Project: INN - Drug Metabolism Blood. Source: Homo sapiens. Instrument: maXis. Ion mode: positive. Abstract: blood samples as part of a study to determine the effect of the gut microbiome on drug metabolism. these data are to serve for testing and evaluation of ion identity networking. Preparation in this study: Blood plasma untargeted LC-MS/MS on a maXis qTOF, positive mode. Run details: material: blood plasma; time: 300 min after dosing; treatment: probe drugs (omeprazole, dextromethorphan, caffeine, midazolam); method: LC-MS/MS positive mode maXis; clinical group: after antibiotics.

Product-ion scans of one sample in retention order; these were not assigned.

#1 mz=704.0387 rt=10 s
161.0076(2), 475.8177(2), 517.9943(3), 518.8563(3), 532.2570(1), 540.7977(2), 562.7604(4), 582.0156(2), 602.0370(7), 617.9121(2), 628.6567(3), 630.8383(2), 641.0115(2), 644.0089(100), 645.0095(18), 646.0404(2), 647.6110(1), 663.1534(2)

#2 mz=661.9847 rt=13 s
98.9194(21), 112.8963(39), 114.8905(17), 158.9626(16), 191.0428(44), 191.0769(19), 203.0529(68), 216.9245(83), 218.9208(26), 219.0245(30), 222.8676(20), 226.9568(30), 232.8953(23), 288.9182(32), 304.9108(17), 318.8013(19), 352.8319(24), 362.8058(22), 403.0057(46), 406.9497(16), 418.9767(21), 454.9556(16), 460.9651(38), 462.9566(20), 470.9286(17), 476.9383(30), 522.9376(31), 528.8783(24), 536.9106(17), 544.9354(22), 557.0826(17), 590.9163(38), 591.9411(18), 592.9156(20), 659.9304(20), 659.9790(100)

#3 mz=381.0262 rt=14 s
80.9455(11), 142.9013(4), 148.9840(3), 177.0052(3), 180.9988(2), 193.0270(2), 198.8262(2), 198.8687(3), 199.9904(12), 203.0550(100), 204.0134(2), 204.0556(2), 207.0666(2), 208.8850(2), 214.8927(10), 216.8954(3), 228.0245(2), 234.8942(2), 241.0129(3), 254.7899(2), 255.0331(8), 261.9707(3), 261.9915(3), 262.0810(3), 274.9153(3), 303.1112(3), 310.0369(2), 318.2348(2), 322.8039(2), 323.0134(2), 324.0208(3), 324.0995(2), 337.0350(8), 345.0638(3), 365.0826(3), 381.0295(36)

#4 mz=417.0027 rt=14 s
96.9203(2), 112.8940(1), 199.9896(8), 230.9370(1), 255.0326(3), 256.0335(2), 261.9293(1), 269.0510(4), 292.7700(1), 309.0367(1), 323.0240(4), 335.0266(1), 337.0349(6), 359.0468(13), 360.0444(1), 369.0052(1), 381.0268(100), 382.0268(15), 383.0289(3)

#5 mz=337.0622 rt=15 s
117.9875(1), 132.0032(2), 146.0201(1), 158.0185(1), 160.0349(1), 162.0118(1), 162.0491(1), 163.0446(1), 168.0626(1), 172.9781(1), 173.1258(1), 175.0442(3), 189.0630(2), 192.1175(1), 203.0508(2), 203.0771(8), 204.0236(13), 204.0546(1), 204.0812(1), 205.0228(1), 217.0569(3), 221.0522(2), 221.0849(2), 226.9894(1), 233.0584(1), 234.9860(1), 235.0728(1), 247.0661(5), 261.0426(3), 278.0524(1), 279.0562(7), 281.9567(1), 291.0471(1), 292.0514(1), 310.0555(1), 337.0619(100)

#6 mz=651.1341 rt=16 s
203.0531(4), 287.0567(1), 301.0390(2), 315.0805(100), 316.0829(10), 317.0959(3), 337.0591(3), 353.0249(1), 353.0943(1), 355.0356(2), 357.0264(2), 359.0441(69), 360.0458(11), 361.0468(1), 375.0035(1), 381.0262(2), 396.9937(1), 403.0020(4), 438.9854(3), 472.9859(2), 648.1105(2), 651.1354(30)

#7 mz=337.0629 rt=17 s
132.0029(4), 138.0530(1), 146.0179(3), 158.0202(1), 160.0015(1), 160.0335(1), 165.0445(1), 173.1421(1), 175.0454(2), 178.0084(2), 182.0417(1), 203.0776(3), 204.0249(9), 205.0297(1), 217.0584(1), 218.0568(1), 221.0371(1), 231.0724(1), 233.0520(4), 235.0668(1), 247.0661(5), 248.0706(1), 261.0460(2), 275.0586(1), 277.0388(1), 279.0555(11), 280.0617(3), 290.9012(1), 293.0691(2), 309.0556(1), 337.0618(100)

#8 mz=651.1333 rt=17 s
182.0421(1), 199.9901(1), 203.0498(1), 269.0525(3), 315.0810(100), 316.0842(11), 317.0847(1), 331.0432(1), 337.0664(4), 353.0407(1), 359.0441(66), 360.0467(12), 361.0440(2), 375.0137(2), 381.0210(1), 403.0067(4), 472.9829(1), 651.1328(34)

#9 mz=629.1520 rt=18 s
204.0272(2), 247.0664(1), 315.0813(14), 316.0851(2), 337.0626(100), 338.0647(11), 339.0606(2), 629.1551(8)

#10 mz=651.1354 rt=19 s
130.0503(2), 169.8111(1), 182.0394(3), 199.9922(1), 240.0984(2), 269.0513(7), 270.0655(2), 281.2315(2), 293.1024(3), 313.0446(1), 315.0811(100), 316.0265(1), 316.0838(19), 317.0844(3), 318.0963(1), 329.0027(1), 331.0513(3), 337.0650(6), 353.0273(2), 359.0448(76), 359.0924(1), 360.0019(2), 360.0414(6), 360.1323(1), 361.0440(3), 375.0400(2), 381.0280(2), 397.0062(2), 403.0096(5), 438.9901(2), 472.9734(4), 483.1559(1), 488.0093(1), 504.1613(1), 648.1196(1), 651.1337(35)

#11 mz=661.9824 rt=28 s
179.0360(7), 186.0370(7), 219.0282(9), 297.1145(7), 315.0807(34), 345.2011(4), 354.9033(7), 357.9675(11), 368.1432(5), 376.0044(5), 381.0475(6), 406.0161(6), 409.9342(6), 415.9933(5), 451.9914(7), 478.9918(15), 479.9987(10), 486.0397(7), 490.0522(6), 507.8654(9), 522.9477(4), 528.0284(7), 542.0980(5), 544.1340(6), 548.8414(7), 558.9589(4), 565.5193(7), 603.1099(4), 621.9534(4), 622.0405(31), 632.8125(4), 641.0625(9), 659.9894(100), 661.9889(9)

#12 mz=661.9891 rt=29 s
81.9472(8), 203.0524(10), 276.1481(9), 287.0349(8), 294.1353(7), 315.0788(26), 317.0309(7), 331.0323(5), 359.0498(11), 370.9877(7), 375.0050(23), 383.1266(6), 466.1092(9), 470.8073(5), 474.8541(8), 479.0023(6), 482.2039(8), 497.8065(8), 512.0097(4), 528.9262(5), 529.0384(6), 543.2900(6), 571.0594(5), 572.0369(6), 580.9833(10), 592.4175(8), 598.9966(7), 616.0942(14), 622.0258(20), 622.1541(6), 634.1154(6), 647.0884(5), 659.8054(5), 659.9838(100), 661.9855(14)

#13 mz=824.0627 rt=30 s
164.9184(7), 203.0545(48), 204.1298(12), 220.0706(6), 293.0996(8), 315.0837(6), 337.0570(6), 353.0264(10), 385.9752(6), 396.9918(7), 448.9805(6), 521.0255(5), 548.9094(4), 554.0269(10), 595.8243(6), 627.1931(9), 643.8625(4), 643.9658(11), 644.0123(100), 644.9419(15), 645.0056(20), 645.9738(4), 646.0104(5), 653.1670(9), 653.9655(5), 669.9067(6), 673.1514(9), 694.2386(10), 698.0511(9), 705.8605(4), 718.0993(7), 783.0124(7), 791.8922(4)

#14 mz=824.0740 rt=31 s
82.9459(9), 203.0544(23), 280.0613(5), 315.0869(4), 316.1373(7), 353.0334(5), 412.9642(5), 444.6711(5), 478.9860(7), 482.7942(4), 522.7211(5), 538.0233(5), 539.9019(6), 564.1091(5), 572.7587(9), 590.9174(8), 610.8745(4), 611.0088(6), 612.5982(6), 620.0147(6), 626.0012(7), 640.0200(4), 641.9299(5), 644.0060(100), 645.0114(11), 646.0103(4), 647.1023(4), 676.4780(6), 685.0244(4), 687.9651(4), 690.1199(4), 695.0369(6), 706.9815(7), 767.9050(4), 786.9521(4), 790.9017(4)

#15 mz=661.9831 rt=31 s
169.0563(10), 310.0361(12), 368.9960(6), 456.0309(10), 487.0082(12), 509.8927(9), 512.9479(9), 515.9609(8), 516.9393(8), 528.0363(10), 582.1227(8), 589.9277(6), 602.9072(8), 622.0226(22), 641.4840(9), 652.4150(5), 659.9839(100)

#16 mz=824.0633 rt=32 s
82.9452(6), 203.0559(34), 204.0649(12), 315.0814(6), 338.1184(4), 351.9569(7), 422.7700(8), 497.4678(12), 539.0995(4), 569.9014(6), 583.9276(5), 604.9070(6), 608.9062(4), 620.6467(6), 643.8676(4), 643.9186(5), 644.0156(100), 645.0146(25), 660.7205(6), 662.0165(6), 668.8015(5), 689.0714(6), 689.8506(7), 690.0650(6), 704.6922(5), 710.8146(7), 756.9901(7), 776.0326(4), 786.9695(7), 787.9723(4), 821.1863(8)

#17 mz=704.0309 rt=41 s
80.9472(4), 84.8952(4), 185.9531(4), 210.0622(4), 315.0763(4), 338.9735(3), 375.0071(2), 445.8823(4), 468.8391(3), 510.1382(3), 556.5478(4), 559.8746(4), 568.9238(4), 578.9374(3), 587.8861(3), 602.0343(7), 602.9955(4), 622.0141(3), 643.0771(3), 643.1573(2), 643.9117(6), 644.0101(100), 645.0042(15), 646.0131(4), 654.2206(2)

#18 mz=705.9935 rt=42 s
353.0238(4), 572.7906(3), 572.9577(6), 589.9578(4), 602.0353(5), 643.8253(3), 644.0105(100), 645.0102(31), 645.0768(6), 645.2105(2), 683.8669(4), 690.8906(4)

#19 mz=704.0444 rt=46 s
84.0806(2), 210.0429(2), 368.8463(2), 410.8981(1), 462.9180(2), 553.8988(2), 567.6974(1), 570.9492(3), 590.9774(2), 594.7321(2), 602.0230(4), 608.0092(1), 611.0184(2), 611.9277(1), 628.6743(1), 643.6622(2), 644.0106(100), 644.3589(2), 645.0080(13), 645.0762(1), 646.0174(2), 647.8380(1), 671.1528(1), 684.0765(4)

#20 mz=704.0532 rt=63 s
82.9441(5), 85.0602(5), 253.8255(2), 332.9710(3), 363.9531(3), 490.9359(3), 538.5668(2), 539.9410(2), 602.0318(3), 603.0201(3), 606.7836(2), 643.9272(3), 644.0078(100), 644.7665(3), 645.0142(22), 646.0172(3), 659.9725(2)

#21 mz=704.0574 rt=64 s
84.0797(6), 135.0039(5), 176.8823(5), 186.9621(4), 261.0018(5), 278.9543(3), 286.9697(4), 303.8099(4), 312.9091(2), 444.9683(3), 446.9447(4), 517.6992(3), 519.9950(4), 570.8295(4), 590.0285(3), 602.0180(5), 627.9872(3), 643.8558(3), 644.0117(100), 644.2376(4), 645.0121(23), 646.0082(3), 646.9915(4), 648.7815(4), 702.2610(4)

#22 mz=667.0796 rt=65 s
231.9928(6), 395.9603(12), 414.8127(7), 439.9111(8), 451.0218(6), 458.9769(6), 466.0034(11), 510.8668(7), 532.9372(10), 560.8314(4), 573.8749(4), 590.9950(8), 620.7443(8), 622.0267(100), 623.0355(5)

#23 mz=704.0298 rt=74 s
232.9659(3), 339.9453(4), 436.9736(2), 512.9943(3), 563.9615(3), 574.9496(2), 580.3033(3), 603.0339(2), 608.9167(3), 611.7708(3), 621.9990(3), 644.0125(100), 645.0061(13), 646.0169(2), 646.6869(2), 662.0327(2), 686.9791(2), 702.0655(2)

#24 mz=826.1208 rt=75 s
80.9430(4), 132.9844(5), 188.0724(51), 189.0648(5), 203.0479(5), 205.0633(15), 205.1001(10), 206.1116(7), 211.1352(5), 223.0733(6), 287.9440(5), 512.8660(5), 537.1365(5), 539.9805(5), 544.3088(7), 561.0482(4), 601.0717(6), 621.9515(7), 622.0270(100), 622.9718(5), 623.0292(19), 624.0198(5), 644.0194(32), 645.0103(4), 648.9219(5), 660.8550(3), 681.0239(9), 700.0778(3), 702.8455(5), 769.8589(6), 788.8762(3), 799.7554(4)

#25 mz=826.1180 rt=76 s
106.0229(4), 144.0773(2), 146.0622(8), 188.0739(11), 203.0533(8), 204.0529(2), 205.0983(34), 206.1059(4), 249.0548(3), 351.9627(2), 455.9732(2), 477.9804(2), 523.8121(2), 528.9069(2), 534.4287(3), 540.0152(5), 558.0062(2), 582.1212(3), 583.9984(3), 599.0376(2), 606.2899(3), 612.0076(2), 621.9630(2), 622.0266(100), 623.0292(19), 624.0259(5), 644.0086(5), 664.2840(2), 699.3806(5), 707.2748(2), 735.9855(2), 739.0587(2), 739.9997(3), 743.1040(2), 782.2476(2)

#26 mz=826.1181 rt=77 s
132.9879(2), 134.8722(3), 144.0842(1), 188.0696(15), 203.0539(5), 205.0964(26), 206.1029(6), 241.9459(3), 338.9602(2), 397.0570(2), 477.9983(2), 497.7979(2), 538.0057(1), 539.9873(2), 621.7766(4), 621.8952(4), 622.0277(100), 622.1126(3), 622.9793(3), 623.0332(14), 624.0255(3), 637.1151(2), 644.0179(5), 674.9384(2), 687.8912(2), 690.7036(2), 726.9434(1), 728.4836(3), 742.7300(1), 750.2542(2), 780.4038(3), 792.0540(1)

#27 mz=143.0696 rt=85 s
84.9570(100), 117.0625(26)

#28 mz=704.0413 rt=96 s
80.9449(3), 271.0377(4), 352.8819(3), 365.9163(2), 384.9790(4), 404.8776(2), 430.9385(2), 433.0886(3), 445.9432(2), 462.8088(3), 466.8755(2), 482.8166(2), 487.9026(2), 564.2908(2), 572.9709(2), 576.6071(4), 603.0189(6), 644.0199(100), 645.0099(18), 646.0266(3)

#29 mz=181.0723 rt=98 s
97.9688(9), 124.0499(29), 157.9773(13), 159.9736(16), 163.0813(9), 181.0748(100)

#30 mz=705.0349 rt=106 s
84.0781(4), 234.9210(2), 405.0131(3), 457.4150(3), 499.9542(2), 558.7616(3), 564.8978(2), 588.0079(2), 588.9409(2), 602.9105(4), 603.9811(3), 613.8124(2), 640.6223(3), 643.9101(2), 644.0122(100), 645.0159(13), 646.0224(3), 657.9918(2), 676.8750(2)

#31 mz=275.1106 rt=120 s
99.9837(10), 115.9584(9), 212.9438(10), 229.1529(11), 244.1201(9), 246.9216(12), 250.9380(10), 251.9794(8), 258.9353(5), 275.1112(100)

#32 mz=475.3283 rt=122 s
184.0717(7), 249.1554(100), 250.1358(10), 250.1623(16), 310.9961(6), 365.9108(11), 379.9747(8), 395.1330(11), 406.9684(7), 410.3356(6), 434.0689(9), 469.0272(11)

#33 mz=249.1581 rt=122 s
118.0640(7), 146.0638(7), 167.0694(3), 188.0747(4), 189.0761(17), 190.0725(3), 220.9429(3), 249.1575(100)

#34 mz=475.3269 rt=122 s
116.0695(9), 184.9543(8), 242.9585(6), 249.1614(100), 250.1635(29), 270.1291(3), 275.9692(7), 290.8043(7), 320.8751(5), 328.9864(5), 331.1835(10), 370.9466(4), 374.8796(7), 386.9142(5), 413.9459(5), 428.9821(6)

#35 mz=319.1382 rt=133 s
140.0709(9), 232.0991(15), 253.1386(6), 258.1923(10), 277.0965(9), 302.1605(10), 314.8981(9), 316.8914(14), 317.1785(4), 319.1371(100)

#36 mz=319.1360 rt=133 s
98.9178(7), 126.0528(6), 140.0763(9), 186.0789(11), 239.0362(12), 247.1154(12), 258.1800(8), 261.1268(35), 314.6656(5), 319.1398(100)

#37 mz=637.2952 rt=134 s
83.0208(7), 258.1861(18), 259.0794(5), 259.1855(7), 259.2280(4), 288.0111(9), 290.8963(7), 305.0807(7), 390.0274(8), 434.2083(16), 436.9766(4), 458.0785(5), 491.8354(5), 501.9949(4), 557.1254(8), 560.2131(4), 561.4123(6), 573.9857(5), 595.9030(4), 600.0637(6), 637.2943(100)

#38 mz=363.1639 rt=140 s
134.0244(8), 163.0092(10), 207.1417(8), 226.9660(7), 232.9861(12), 246.9511(7), 262.9847(8), 284.9251(7), 293.0103(9), 305.1558(21), 314.9617(5), 338.3142(6), 361.1932(10), 361.2375(12), 363.1654(100)

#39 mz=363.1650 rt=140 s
113.9623(7), 149.0198(9), 164.0161(6), 167.0688(9), 209.0676(7), 213.0341(5), 241.0472(10), 305.1575(13), 319.9922(9), 338.0847(5), 361.2411(5), 363.1654(100)

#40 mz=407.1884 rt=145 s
84.0790(7), 87.0419(9), 139.0765(8), 174.0556(7), 175.1200(5), 182.0782(7), 190.0724(7), 253.0933(5), 259.0574(6), 270.9791(5), 293.1784(8), 295.0499(4), 302.9378(5), 305.9617(10), 316.8876(6), 349.1848(15), 362.8641(6), 375.1282(5), 382.9430(7), 384.8154(5), 407.1895(100)
